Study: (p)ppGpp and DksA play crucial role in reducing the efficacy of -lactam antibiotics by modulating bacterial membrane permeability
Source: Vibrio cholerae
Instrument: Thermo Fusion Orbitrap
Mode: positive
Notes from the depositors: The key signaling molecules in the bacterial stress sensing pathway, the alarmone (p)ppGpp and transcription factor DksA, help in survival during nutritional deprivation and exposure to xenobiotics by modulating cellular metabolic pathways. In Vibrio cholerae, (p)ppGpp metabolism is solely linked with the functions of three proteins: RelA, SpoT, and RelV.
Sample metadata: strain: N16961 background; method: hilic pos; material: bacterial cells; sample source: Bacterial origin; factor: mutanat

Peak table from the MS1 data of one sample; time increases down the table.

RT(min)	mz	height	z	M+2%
7.56	242.879	3.8e4	-	-
7.56	180.978	2.0e4	-	-
7.56	310.848	1.7e4	-	-
7.56	306.858	1.5e4	-	-
7.56	414.815	1.5e4	-	-
7.56	138.938	1.3e4	-	-
7.56	302.834	1.1e4	-	-
7.56	372.830	1.0e4	-	-
7.56	324.882	1.0e4	-	-
7.56	638.772	9.9e3	-	-
7.56	470.807	9.6e3	-	-
7.56	364.817	9.3e3	-	-
7.56	286.868	8.9e3	-	-
7.56	492.789	8.5e3	-	-
7.56	576.771	8.1e3	-	-
7.56	286.860	7.4e3	-	-
7.56	246.868	6.6e3	-	-
7.56	80.954	6.6e3	-	-
7.56	660.754	5.3e3	-	-
7.56	222.889	5.0e3	-	-
7.59	266.866	4.1e4	-	-
7.59	300.837	1.6e4	-	-
7.59	350.848	1.6e4	-	-
7.59	218.917	1.5e4	-	-
7.59	244.876	1.1e4	-	-
7.59	366.809	1.0e4	-	-
7.59	111.055	1.0e4	-	-
7.59	368.806	9.1e3	-	-
7.59	434.831	8.8e3	-	-
7.59	430.789	8.8e3	-	-
7.59	171.022	7.9e3	-	-
7.59	558.831	7.7e3	-	-
7.59	528.766	7.5e3	-	-
7.59	268.864	7.5e3	-	-
7.59	580.813	6.5e3	-	-
7.59	406.828	6.2e3	-	-
7.59	532.808	6.2e3	-	-
7.59	220.914	5.7e3	-	-
7.59	428.809	5.2e3	-	-
7.59	490.810	5.0e3	-	-
7.59	122.089	4.7e3	-	-
7.62	203.223	3.2e4	1	-
7.62	324.824	2.8e4	-	-
7.62	296.306	1.9e4	-	-
7.62	316.811	1.8e4	-	-
7.62	326.822	1.1e4	-	-
7.62	260.850	9.4e3	-	-
7.62	384.780	7.6e3	-	-
7.62	570.763	7.2e3	-	-
7.62	242.904	6.9e3	-	-
7.62	320.800	6.6e3	-	-
7.62	318.803	6.6e3	-	-
7.62	202.892	6.0e3	-	-
7.62	169.037	5.6e3	-	-
7.62	388.804	5.0e3	-	-
7.65	200.894	3.1e4	-	-
7.65	162.900	2.3e4	-	-
7.65	148.657	1.6e4	-	-
7.65	260.845	1.5e4	-	-
7.65	408.806	9.5e3	-	-
7.65	262.842	9.2e3	-	-
7.65	382.783	8.8e3	-	-
7.65	203.085	8.4e3	-	-
7.65	194.873	8.2e3	-	-
7.65	364.843	7.4e3	-	-
7.65	554.790	6.4e3	-	-
7.65	328.866	6.3e3	-	-
7.65	289.141	6.2e3	-	-
7.65	444.783	5.2e3	-	-
7.65	196.870	5.1e3	-	-
7.65	654.746	4.8e3	-	-
7.65	236.884	4.8e3	-	-
7.68	258.853	2.6e4	-	-
7.68	300.863	1.4e4	-	-
7.68	399.145	1.2e4	-	-
7.68	318.808	1.1e4	-	-
7.68	127.123	1.0e4	-	-
7.68	398.757	9.3e3	-	-
7.68	322.832	8.7e3	-	-
7.68	138.066	8.5e3	-	-
7.68	544.740	7.7e3	-	-
7.68	548.781	7.5e3	-	-
7.68	302.842	7.4e3	-	-
7.68	386.825	6.3e3	-	-
7.68	424.781	6.1e3	-	-
7.68	380.791	5.6e3	-	-
7.68	247.165	5.5e3	-	-
7.68	442.739	4.9e3	-	-
7.68	360.801	4.5e3	-	-
7.71	174.160	1.9e4	-	-
7.71	278.816	1.3e4	-	-
7.71	334.777	8.8e3	-	-
7.71	263.249	6.5e3	-	-
7.71	358.822	6.2e3	-	-
7.71	586.737	5.4e3	-	-
7.71	522.758	4.7e3	-	-
7.74	122.081	4.8e4	-	-
7.74	282.840	2.2e4	-	-
7.74	340.798	2.1e4	-	-
7.74	276.819	1.9e4	-	-
7.74	156.077	1.4e4	-	-
7.74	358.980	1.3e4	-	-
7.74	238.863	9.0e3	-	-
7.74	340.856	7.6e3	-	-
7.74	83.061	7.5e3	-	-
7.74	366.822	6.8e3	-	-
7.74	284.838	6.7e3	-	-
7.74	108.056	6.3e3	-	-
7.74	195.122	6.3e3	-	-
7.74	560.714	5.9e3	-	-
7.74	344.840	4.7e3	-	-
7.77	274.826	1.9e4	-	-
7.77	218.860	1.4e4	-	-
7.77	336.775	1.1e4	-	-
7.77	486.781	6.9e3	-	-
7.77	562.711	6.0e3	-	-
7.77	476.731	5.4e3	-	-
7.77	574.805	5.4e3	-	-
7.77	446.763	5.0e3	-	-
7.77	646.693	4.8e3	-	-
7.80	460.757	6.3e3	-	-
7.80	298.871	6.3e3	-	-
7.80	312.795	5.9e3	-	-
7.80	354.746	5.0e3	-	-
7.80	376.793	4.5e3	-	-
7.83	180.904	2.3e4	-	-
7.83	350.751	1.0e4	-	-
7.83	234.891	8.0e3	-	-
7.83	400.754	7.5e3	-	-
7.83	502.755	7.1e3	-	-
7.83	273.229	6.2e3	-	-
7.83	212.844	6.2e3	-	-
7.83	149.158	5.9e3	-	-
7.83	374.796	5.8e3	-	-
7.83	274.274	5.0e3	-	-
7.83	392.767	4.5e3	-	-
7.86	342.796	9.3e3	-	-
7.86	141.139	8.9e3	-	-
7.86	318.816	8.7e3	-	-
7.86	376.775	6.6e3	-	-
7.86	268.805	6.0e3	-	-
7.86	198.876	6.0e3	-	-
7.86	450.707	4.9e3	-	-
7.86	356.830	4.9e3	-	-
7.86	418.773	4.8e3	-	-
7.86	410.707	4.8e3	-	-
7.86	536.687	4.7e3	-	-
7.89	136.062	4.7e4	-	-
7.89	332.785	1.6e4	-	-
7.89	254.836	1.0e4	-	-
7.89	334.782	9.0e3	-	-
7.89	270.803	6.6e3	-	-
7.89	578.685	5.4e3	-	-
7.92	158.096	6.1e3	-	-
7.92	576.688	4.9e3	-	-
7.95	352.748	1.2e4	-	-
7.95	276.824	7.7e3	-	-
7.95	328.769	6.6e3	-	-
7.95	552.661	5.6e3	-	-
7.98	196.878	2.7e4	-	-
7.98	210.170	2.2e4	-	-
7.98	356.772	1.3e4	-	-
7.98	348.759	1.2e4	-	-
7.98	294.790	1.2e4	-	-
7.98	348.070	8.2e3	-	-
7.98	392.749	6.8e3	-	-
7.98	330.766	4.7e3	-	-
7.98	347.316	4.5e3	-	-
8.01	175.133	1.0e4	-	-
8.01	426.681	6.0e3	-	-
8.01	344.735	4.8e3	-	-
8.01	478.729	4.8e3	-	-
8.04	74.097	3.5e4	-	-
8.04	292.793	1.7e4	-	-
8.04	298.814	1.2e4	-	-
8.04	316.837	1.1e4	-	-
8.04	284.779	1.1e4	-	-
8.04	210.847	7.7e3	-	-
8.04	221.138	5.9e3	-	-
8.04	129.102	5.2e3	-	-
8.04	518.729	4.8e3	-	-
8.04	564.756	4.5e3	-	-
8.04	136.075	4.4e3	-	-
8.07	181.028	4.1e4	-	-
8.07	358.770	8.3e3	-	-
8.07	414.731	6.8e3	-	-
8.07	288.774	6.6e3	-	-
8.07	155.143	6.3e3	-	-
8.07	592.662	6.1e3	-	-
8.07	394.746	5.1e3	-	-
8.10	297.058	9.9e3	-	-
8.10	133.134	8.9e3	-	-
8.10	195.122	7.4e3	-	-
8.10	466.682	6.2e3	-	-
8.10	360.978	6.0e3	-	-
8.10	538.732	5.8e3	-	-
8.10	468.679	5.8e3	-	-
8.10	452.705	5.7e3	-	-
8.10	134.063	5.2e3	-	-
8.10	98.071	5.0e3	-	-
